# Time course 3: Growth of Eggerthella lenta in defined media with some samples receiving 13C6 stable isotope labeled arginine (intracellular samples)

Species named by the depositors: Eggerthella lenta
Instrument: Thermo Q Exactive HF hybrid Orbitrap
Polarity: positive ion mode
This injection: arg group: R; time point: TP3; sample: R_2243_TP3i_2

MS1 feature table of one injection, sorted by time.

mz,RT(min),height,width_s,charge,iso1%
183.0304,4.20,6.2e4,21,-,-
99.9691,4.20,4.0e4,4,-,-
86.0602,4.21,3.6e5,5,-,-
214.1477,4.21,3.0e5,20,1,11
333.2010,4.21,1.2e5,18,-,-
195.1233,4.21,1.0e5,43,-,-
184.9894,4.21,9.5e4,12,-,-
196.2198,4.21,8.0e4,33,-,-
213.2071,4.21,5.8e4,5,-,-
223.0544,4.21,4.7e4,7,-,-
77.0390,4.22,5.9e5,23,1,9
72.9372,4.22,5.8e5,43,-,-
98.9614,4.22,2.6e5,42,-,-
333.2113,4.22,5.2e4,14,-,-
214.0533,4.23,5.5e4,7,-,-
209.9460,4.23,4.9e4,22,-,-
231.1028,4.23,4.7e4,7,-,-
60.0446,4.24,5.3e5,32,-,-
139.0504,4.24,1.2e5,68,-,-
196.1561,4.24,1.1e5,6,-,-
99.0138,4.24,5.3e4,9,-,-
214.2114,4.24,4.4e4,7,-,-
75.0999,4.25,5.6e5,7,-,-
332.2089,4.25,4.7e5,22,-,-
385.1245,4.25,1.1e5,17,1,22
197.1680,4.25,1.1e5,18,-,-
214.1190,4.25,1.0e5,11,-,-
140.9668,4.25,6.6e4,9,-,-
176.1285,4.25,5.5e4,10,-,-
182.9419,4.25,4.9e4,7,-,-
315.2647,4.25,4.8e4,6,-,-
460.2698,4.25,4.5e4,7,-,-
241.2283,4.25,4.2e4,8,-,-
149.0235,4.25,3.8e4,7,-,-
131.0897,4.26,5.8e4,11,-,-
125.0905,4.28,5.2e4,28,-,-
144.1021,4.29,5.4e5,265,-,-
60.0576,4.29,5.3e4,13,-,-
151.0966,4.29,5.0e4,20,-,-
309.8953,4.29,4.6e4,9,-,-
183.9851,4.30,1.6e5,4,-,-
166.0978,4.30,1.5e5,214,-,-
239.1493,4.30,9.6e4,15,-,-
121.0398,4.30,7.4e4,18,-,-
196.1206,4.30,6.8e4,4,-,-
245.1143,4.30,5.4e4,18,-,-
300.2021,4.30,5.1e4,43,-,-
88.0951,4.30,3.8e4,18,-,-
214.0296,4.32,1.8e5,5,-,-
208.1699,4.33,4.7e4,30,-,-
141.9453,4.33,3.8e4,11,-,-
214.0705,4.35,3.1e5,16,-,-
141.9667,4.35,1.8e5,5,-,-
182.9695,4.35,5.9e4,17,-,-
115.9641,4.36,8.8e4,4,-,-
196.1530,4.36,8.2e4,15,-,-
141.9272,4.36,7.3e4,7,-,-
196.1182,4.36,6.4e4,7,-,-
344.2278,4.36,4.5e4,3,-,-
213.9750,4.36,4.2e4,11,-,-
214.1440,4.37,1.9e5,8,-,-
144.9889,4.37,7.9e4,12,-,-
152.0707,4.37,6.5e4,8,-,-
99.9691,4.37,5.3e4,10,-,-
139.0754,4.37,4.5e4,11,-,-
223.0543,4.37,4.2e4,2,-,-
77.0389,4.38,6.4e5,2,-,-
214.0331,4.38,2.9e5,9,1,13
182.9399,4.38,6.2e4,10,-,-
194.1181,4.38,4.3e4,19,-,-
184.1336,4.38,4.1e4,5,-,-
237.2324,4.39,8.2e4,28,-,-
164.1072,4.39,5.1e4,19,-,-
880.6358,4.39,4.3e4,6,-,-
80.0496,4.39,3.9e4,15,-,-
214.0601,4.40,9.7e4,7,-,-
217.0980,4.40,6.3e4,28,-,-
214.9775,4.40,9.0e4,6,-,-
213.2075,4.40,8.4e4,7,-,-
99.0133,4.40,6.1e4,6,-,-
104.1071,4.41,5.9e4,9,-,-
198.2365,4.41,3.8e4,12,-,-
126.1109,4.41,3.8e4,21,-,-
165.1025,4.42,1.5e5,6,-,-
215.1050,4.42,1.0e5,6,-,-
248.8628,4.42,5.5e4,19,-,-
336.3114,4.42,4.0e4,23,-,-
146.0965,4.42,3.8e4,9,-,-
74.1081,4.43,5.8e4,23,-,-
214.1088,4.44,3.3e5,10,-,-
214.0672,4.44,2.4e5,7,-,-
182.9757,4.44,2.2e5,20,-,-
74.0940,4.44,1.3e5,13,-,-
230.2478,4.44,8.6e4,54,-,-
183.0012,4.44,6.8e4,25,-,-
371.3158,4.44,4.6e4,10,-,-
227.2196,4.44,4.1e4,6,-,-
193.1698,4.44,4.1e4,14,-,-
98.0136,4.44,3.8e4,4,-,-
77.0390,4.45,6.3e5,10,-,-
100.9321,4.45,3.3e5,30,-,-
198.1769,4.45,2.8e5,16,-,-
94.0652,4.45,2.8e5,6,-,-
196.1615,4.45,2.2e5,7,-,-
101.1074,4.45,2.1e5,11,-,-
441.7885,4.45,2.1e5,9,2,45
196.1531,4.45,9.0e4,13,-,-
198.1961,4.45,8.3e4,5,-,-
196.1872,4.45,7.6e4,13,-,-
155.9744,4.45,6.8e4,47,-,-
217.0980,4.45,6.8e4,6,-,-
201.9763,4.45,5.8e4,38,-,-
74.0846,4.45,5.7e4,19,-,-
124.0758,4.45,5.5e4,11,-,-
223.0544,4.45,5.5e4,13,-,-
170.1289,4.45,4.3e4,19,-,-
233.1220,4.46,7.4e4,7,-,-
214.2048,4.46,5.2e4,14,-,-
357.8238,4.47,6.2e4,52,-,-
80.0496,4.47,3.9e4,7,-,-
182.1538,4.47,3.9e4,25,-,-
184.9895,4.48,1.2e5,43,-,-
197.1681,4.48,1.0e5,18,-,-
214.0571,4.48,6.6e4,6,-,-
140.9917,4.48,5.7e4,57,-,-
314.0143,4.48,4.0e4,13,-,-
196.9441,4.48,3.7e4,5,-,-
215.1052,4.49,1.1e5,7,-,-
214.1191,4.49,8.8e4,3,-,-
140.9668,4.49,7.7e4,18,-,-
197.0012,4.49,7.2e4,38,-,-
213.2073,4.49,7.0e4,3,-,-
111.0554,4.49,6.7e4,48,-,-
214.9776,4.49,6.4e4,3,-,-
74.0852,4.49,6.0e4,9,-,-
227.1754,4.49,4.3e4,13,-,-
307.9000,4.50,1.2e5,53,-,-
99.0138,4.50,1.0e5,4,-,-
304.8918,4.50,8.9e4,15,-,-
313.9289,4.50,5.0e4,16,-,-
120.0557,4.50,4.5e4,9,-,-
161.9735,4.50,4.2e4,46,-,-
136.0620,4.51,4.2e5,7,-,-
125.0711,4.51,3.0e5,58,-,-
181.9932,4.51,1.2e5,42,-,-
170.0965,4.51,9.9e4,143,-,-
306.9019,4.51,7.9e4,12,-,-
181.1700,4.51,5.8e4,27,-,-
233.1217,4.51,5.0e4,8,-,-
124.0871,4.52,6.3e5,6,-,-
226.0903,4.52,1.1e5,6,-,-
214.1225,4.52,8.0e4,27,-,-
182.9411,4.52,7.2e4,11,-,-
141.9998,4.52,4.4e4,72,-,-
141.9524,4.53,2.6e5,13,-,-
196.1598,4.53,2.2e5,24,-,-
182.9929,4.53,2.1e5,51,-,-
226.0124,4.53,7.3e4,10,-,-
290.2690,4.53,6.4e4,16,-,-
160.9730,4.54,1.4e5,69,-,-
195.1858,4.54,8.9e4,18,-,-
214.1124,4.55,2.2e5,9,-,-
176.9598,4.55,4.9e4,18,-,-
363.7899,4.55,4.1e4,21,-,-
362.8030,4.55,3.7e4,5,-,-
214.0705,4.56,3.2e5,9,-,-
214.0488,4.56,7.5e4,39,-,-
169.9774,4.56,7.4e4,34,-,-
309.8954,4.56,4.6e4,13,-,-
337.1212,4.56,4.0e4,4,-,-
214.1157,4.57,1.4e5,6,-,-
139.9959,4.57,9.1e4,31,-,-
187.9848,4.57,5.9e4,20,-,-
217.0978,4.57,5.8e4,4,-,-
336.8031,4.57,3.9e4,9,-,-
214.1495,4.58,2.4e5,5,-,-
141.9911,4.58,6.8e4,7,-,-
214.0534,4.58,4.8e4,6,-,-
114.9352,4.58,4.5e4,42,-,-
200.0746,4.58,4.4e4,21,-,-
227.2195,4.58,4.0e4,7,-,-
371.3158,4.59,3.7e4,5,-,-
77.0389,4.60,6.2e5,3,-,-
318.1930,4.60,1.2e5,18,-,-
106.0734,4.60,1.1e5,8,-,-
194.1181,4.60,6.4e4,22,-,-
144.9889,4.60,6.0e4,12,-,-
214.9772,4.60,5.8e4,5,-,-
213.2076,4.60,5.2e4,5,-,-
159.1494,4.60,4.3e4,6,-,-
241.2283,4.60,4.0e4,6,-,-
130.1592,4.61,4.3e5,27,1,12
289.8892,4.61,4.1e5,54,-,-
192.1598,4.61,3.5e5,6,-,-
198.1769,4.61,2.7e5,10,-,-
112.9559,4.61,2.1e5,55,-,-
154.0863,4.61,7.6e4,4,-,-
196.1883,4.61,6.7e4,9,-,-
110.0602,4.61,5.6e4,7,-,-
115.0948,4.61,5.3e4,19,-,-
135.1018,4.61,5.3e4,23,-,-
182.9675,4.61,5.0e4,6,-,-
181.1335,4.61,4.1e4,14,-,-
214.1466,4.61,3.1e5,30,-,-
182.9759,4.61,2.4e5,17,-,-
142.9557,4.61,1.2e5,23,-,-
160.9695,4.61,1.0e5,32,-,-
880.6361,4.61,9.4e4,4,1,43
111.9845,4.61,8.7e4,29,-,-
183.0306,4.61,8.0e4,36,-,-
196.2202,4.61,7.6e4,37,-,-
304.9024,4.61,5.9e4,46,-,-
432.8230,4.61,5.3e4,18,-,-
196.1615,4.62,2.1e5,6,-,-
183.9851,4.62,1.6e5,4,-,-
217.0979,4.62,5.9e4,16,-,-
258.8860,4.62,5.4e4,37,-,-
332.9116,4.63,9.3e4,46,-,-
158.0238,4.63,9.1e4,4,-,-
866.6200,4.64,6.5e4,4,-,-
317.1897,4.66,6.3e5,17,-,-
214.0579,4.66,8.1e4,8,-,-
431.8239,4.66,7.1e4,8,-,-
316.7973,4.66,5.0e4,42,-,-
343.2119,4.66,4.1e4,8,-,-
274.2743,4.67,2.5e5,20,1,24
291.8846,4.67,1.7e5,45,-,-
392.7926,4.67,1.5e5,49,-,-
190.9788,4.67,4.2e4,11,-,-
99.0917,4.67,4.1e4,5,-,-
210.1848,4.67,4.1e4,13,-,-
214.0604,4.68,9.1e4,8,-,-
60.0576,4.68,8.0e4,17,-,-
233.1215,4.68,5.6e4,4,-,-
106.0500,4.69,3.9e4,4,-,-
103.0867,4.69,3.8e4,12,-,-
214.0672,4.70,2.2e5,17,-,-
214.1156,4.70,1.7e5,7,-,-
115.9794,4.70,7.1e4,15,-,-
408.7876,4.70,4.3e4,4,-,-
197.9799,4.70,4.0e4,5,-,-
286.8920,4.71,2.7e5,47,-,-
264.8733,4.71,2.1e5,47,-,-
99.9481,4.71,6.5e4,41,-,-
400.8220,4.71,4.8e4,2,-,-
223.0544,4.71,4.1e4,5,-,-
128.9509,4.72,3.1e5,44,-,-
433.8196,4.72,2.8e5,47,-,-
137.0002,4.72,2.0e5,52,-,-
364.7978,4.72,1.4e5,46,-,-
538.7232,4.72,1.3e5,47,-,-
405.8245,4.72,9.3e4,39,-,-
277.8603,4.72,5.1e4,19,-,-
143.1543,4.72,5.1e4,19,-,-
89.1074,4.72,4.4e4,18,-,-
100.9321,4.73,3.5e5,27,-,-
326.9204,4.73,2.7e5,48,-,-
182.1905,4.73,2.5e5,9,-,-
96.9610,4.73,1.6e5,50,-,-
139.9988,4.73,1.5e5,18,-,-
246.2428,4.73,1.2e5,14,-,-
137.9877,4.73,1.1e5,52,-,-
182.9977,4.73,9.6e4,29,-,-
366.7981,4.73,7.6e4,15,-,-
143.1180,4.73,4.8e4,19,-,-
140.1266,4.73,4.6e4,23,-,-
198.2365,4.73,4.1e4,11,-,-
437.7965,4.73,4.0e4,21,-,-
60.0446,4.74,5.6e5,22,-,-
214.1088,4.74,3.0e5,17,-,-
98.9614,4.74,2.4e5,27,-,-
196.1177,4.74,7.2e4,17,-,-
407.8237,4.74,6.3e4,41,-,-
98.9693,4.74,1.7e5,50,-,-
118.9429,4.74,8.9e4,21,-,-
140.9668,4.74,7.7e4,7,-,-
133.9270,4.74,5.4e4,32,-,-
214.2117,4.74,5.0e4,9,-,-
134.0812,4.74,4.8e4,9,-,-
201.9763,4.74,4.5e4,5,-,-
536.7277,4.74,4.3e4,24,-,-
215.1051,4.76,1.2e5,7,-,-
99.0137,4.76,8.7e4,7,-,-
198.1960,4.76,8.7e4,15,-,-
182.1654,4.76,6.7e4,15,-,-
419.7750,4.76,6.0e4,7,-,-
322.2856,4.76,5.8e4,21,-,-
198.1598,4.76,5.5e4,12,-,-
137.9985,4.76,5.0e4,31,-,-
254.2233,4.76,4.8e4,7,-,-
309.8953,4.76,4.7e4,28,-,-
651.6803,4.76,4.6e4,39,-,-
182.2906,4.76,4.1e4,4,-,-
119.0714,4.76,3.9e4,14,-,-
195.3992,4.76,3.9e4,7,-,-
77.0390,4.77,6.3e5,17,1,9
214.1294,4.77,6.9e4,10,-,-
246.8623,4.77,5.5e5,50,-,-
214.0309,4.77,3.2e5,16,-,-
214.1505,4.77,1.8e5,4,-,-
214.1434,4.77,1.5e5,4,-,-
214.9772,4.77,1.2e5,3,-,-
184.1812,4.77,4.6e4,18,-,-
285.8938,4.78,5.7e5,48,-,-
214.0705,4.78,3.2e5,3,-,-
111.9685,4.78,2.5e5,55,-,-
196.1805,4.78,2.2e5,51,-,-
329.9186,4.78,2.2e5,52,-,-
182.9777,4.78,1.7e5,29,-,-
117.0851,4.78,1.7e5,4,-,-
183.9846,4.78,1.3e5,5,-,-
157.1701,4.78,1.1e5,23,-,-
197.1684,4.78,9.0e4,14,-,-
244.8670,4.78,8.8e4,31,-,-
182.9388,4.78,8.0e4,13,-,-
196.1207,4.78,6.8e4,9,-,-
117.0740,4.78,6.7e4,8,-,-
404.8164,4.78,5.5e4,61,-,-
371.3157,4.78,4.9e4,9,-,-
337.1213,4.78,4.2e4,11,-,-
176.1438,4.78,4.0e4,8,-,-
184.1337,4.80,3.8e4,4,-,-
420.2769,4.80,3.8e4,3,-,-
137.0460,4.81,3.3e5,4,-,-
198.1769,4.81,2.8e5,5,-,-
158.9725,4.81,2.0e5,42,-,-
215.1047,4.81,1.1e5,5,-,-
434.8218,4.81,7.1e4,15,-,-
181.1336,4.81,5.6e4,7,-,-
165.1137,4.81,5.5e4,19,-,-
97.9728,4.81,5.4e4,4,-,-
154.1228,4.81,5.3e4,60,-,-
518.3174,4.81,4.6e4,15,-,-
179.0643,4.81,3.9e4,29,-,-
167.0932,4.82,9.8e4,6,-,-
233.1218,4.82,6.6e4,12,-,-
71.9722,4.82,3.9e4,57,-,-
132.0656,4.82,3.8e4,4,-,-
262.8768,4.82,3.8e4,4,-,-
160.1083,4.83,1.6e5,3,-,-
104.0707,4.83,1.4e5,7,-,-
60.0576,4.83,8.3e4,6,-,-
140.9667,4.83,6.0e4,3,-,-
177.9800,4.83,5.0e4,45,-,-
168.9198,4.83,4.6e4,89,-,-
218.2120,4.84,2.1e5,37,-,-
214.0637,4.84,1.6e5,6,-,-
303.9042,4.84,1.3e5,58,-,-
306.2278,4.84,9.8e4,5,-,-
196.1835,4.84,9.4e4,14,-,-
209.9459,4.84,6.5e4,70,-,-
505.7495,4.84,6.5e4,25,-,-
223.0544,4.84,5.8e4,6,-,-
389.2543,4.84,5.6e4,7,-,-
183.0037,4.84,4.4e4,4,-,-
197.9800,4.84,4.1e4,5,-,-
496.3051,4.84,3.9e4,5,-,-
210.1848,4.85,4.0e4,12,-,-
438.3791,4.86,4.3e4,23,-,-
195.9936,4.86,3.8e4,9,-,-
141.9528,4.87,2.4e5,21,-,-
111.0918,4.87,2.2e5,77,-,-
226.2168,4.87,2.1e5,344,1,18
99.0138,4.87,1.4e5,6,-,-
60.0576,4.87,9.6e4,7,-,-
214.9773,4.87,8.8e4,9,-,-
213.2076,4.87,8.3e4,7,-,-
371.3272,4.87,8.2e4,2,-,-
193.1696,4.87,4.5e4,26,-,-
214.0705,4.88,3.5e5,19,-,-
96.9720,4.88,2.2e5,54,-,-
116.1435,4.88,1.4e5,33,-,-
214.1429,4.88,1.4e5,5,-,-
214.1158,4.88,1.1e5,9,-,-
215.1048,4.88,9.2e4,7,-,-
196.1526,4.88,8.9e4,23,-,-
182.9696,4.88,8.7e4,25,-,-
214.0479,4.88,6.9e4,7,-,-
140.9667,4.88,6.7e4,2,-,-
200.0743,4.88,6.6e4,18,-,-
112.9669,4.88,3.9e4,11,-,-
214.0603,4.89,8.2e4,8,-,-
196.1559,4.90,8.7e4,4,-,-
214.1264,4.90,6.9e4,8,-,-
260.1511,4.90,6.6e4,93,-,-
232.1138,4.90,5.2e4,5,-,-
338.3420,4.90,3.9e4,11,-,-
144.0809,4.91,1.0e5,6,-,-
317.2801,4.91,6.0e4,4,-,-
562.3438,4.91,5.8e4,17,-,-
400.8220,4.91,3.8e4,11,-,-
125.1075,4.92,5.3e5,42,1,9
99.0918,4.92,3.3e5,4,-,-
359.8189,4.92,3.0e5,59,-,-
112.0758,4.92,5.3e4,20,-,-
187.9848,4.92,5.1e4,5,-,-
622.9857,4.92,4.3e4,4,-,-
103.0867,4.92,4.3e4,27,-,-
112.0181,4.92,4.2e4,10,-,-
631.7916,4.92,4.1e4,5,-,-
